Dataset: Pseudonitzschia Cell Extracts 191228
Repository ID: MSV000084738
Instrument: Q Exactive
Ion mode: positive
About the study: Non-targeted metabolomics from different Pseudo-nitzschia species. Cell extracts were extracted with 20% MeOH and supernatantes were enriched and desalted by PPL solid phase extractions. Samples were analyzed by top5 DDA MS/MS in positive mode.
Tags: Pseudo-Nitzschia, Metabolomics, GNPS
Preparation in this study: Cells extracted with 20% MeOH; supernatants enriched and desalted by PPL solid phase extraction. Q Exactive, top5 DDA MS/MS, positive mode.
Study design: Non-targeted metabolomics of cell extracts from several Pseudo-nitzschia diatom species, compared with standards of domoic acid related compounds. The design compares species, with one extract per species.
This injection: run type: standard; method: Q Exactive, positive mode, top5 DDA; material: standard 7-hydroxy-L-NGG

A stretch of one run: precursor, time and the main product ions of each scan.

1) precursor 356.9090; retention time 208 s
90.977:100 220.934:80 287.886:5 288.922:37

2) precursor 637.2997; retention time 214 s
186.007:5 204.018:16 222.028:7 266.106:3 292.122:14 320.117:10 338.127:100 619.290:4 637.300:3

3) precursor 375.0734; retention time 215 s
116.047:2 123.958:6 150.970:4 165.957:2 167.948:100 168.979:24 172.975:2 180.980:3 186.126:3 195.967:4 208.976:5 212.969:50 234.033:4 247.999:3 263.021:12 292.024:9 303.089:6 308.846:2 313.073:15 329.068:2 375.074:12

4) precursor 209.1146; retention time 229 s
84.960:100 85.964:15 102.971:18 103.974:3 120.981:5 125.986:14 126.990:8 143.997:27 145.001:16 162.007:2 167.013:3 209.115:91

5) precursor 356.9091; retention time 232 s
90.977:100 220.934:81 287.886:5 288.922:38

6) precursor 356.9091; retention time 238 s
90.977:100 220.934:77 287.885:5 288.922:31

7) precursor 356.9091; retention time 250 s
90.977:100 220.934:86 287.884:5 288.922:37

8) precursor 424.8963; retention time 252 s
90.977:100 158.965:2 220.934:92 288.922:51

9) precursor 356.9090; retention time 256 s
90.977:100 220.934:85 287.885:6 288.922:34 308.794:2

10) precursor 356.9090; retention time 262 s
90.977:100 220.934:81 287.885:4 288.922:38

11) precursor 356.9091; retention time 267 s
90.977:100 220.934:82 287.886:4 288.922:39

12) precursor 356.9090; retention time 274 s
90.977:100 220.934:73 287.886:6 288.922:34

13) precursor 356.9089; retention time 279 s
90.977:100 220.934:80 287.884:5 288.921:34

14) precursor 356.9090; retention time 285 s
90.977:100 220.934:82 287.884:4 288.922:37

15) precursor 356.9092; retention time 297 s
89.060:5 90.977:100 133.087:4 220.934:96 287.885:5 288.922:41

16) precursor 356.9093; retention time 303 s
89.060:4 90.977:100 220.934:86 287.884:4 288.922:38

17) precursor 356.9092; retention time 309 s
89.060:3 90.977:100 133.086:2 220.934:86 287.884:5 288.922:38

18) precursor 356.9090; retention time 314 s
89.060:3 90.977:100 220.934:80 287.885:5 288.922:35

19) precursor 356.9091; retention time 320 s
90.977:100 220.934:83 287.884:6 288.922:37

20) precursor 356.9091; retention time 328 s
90.977:100 220.934:88 287.886:5 288.922:41

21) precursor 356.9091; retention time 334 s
90.977:100 220.934:74 287.886:4 288.922:35

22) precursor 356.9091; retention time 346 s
90.977:100 220.934:80 287.885:4 288.922:34

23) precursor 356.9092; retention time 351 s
90.977:100 220.934:78 287.886:2 288.922:37

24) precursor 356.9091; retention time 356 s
89.060:2 90.977:100 220.934:81 287.885:4 288.922:36

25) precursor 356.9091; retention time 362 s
90.977:100 220.935:82 287.884:4 288.922:32

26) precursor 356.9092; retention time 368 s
90.977:100 220.934:80 287.885:3 288.922:35

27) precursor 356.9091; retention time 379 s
90.977:100 220.934:82 287.886:4 288.922:33

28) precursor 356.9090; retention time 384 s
90.977:100 220.934:76 287.886:3 288.922:34

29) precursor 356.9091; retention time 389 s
90.977:100 220.934:77 287.884:4 288.922:35

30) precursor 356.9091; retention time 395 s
89.060:2 90.977:100 220.934:83 287.885:3 288.922:37
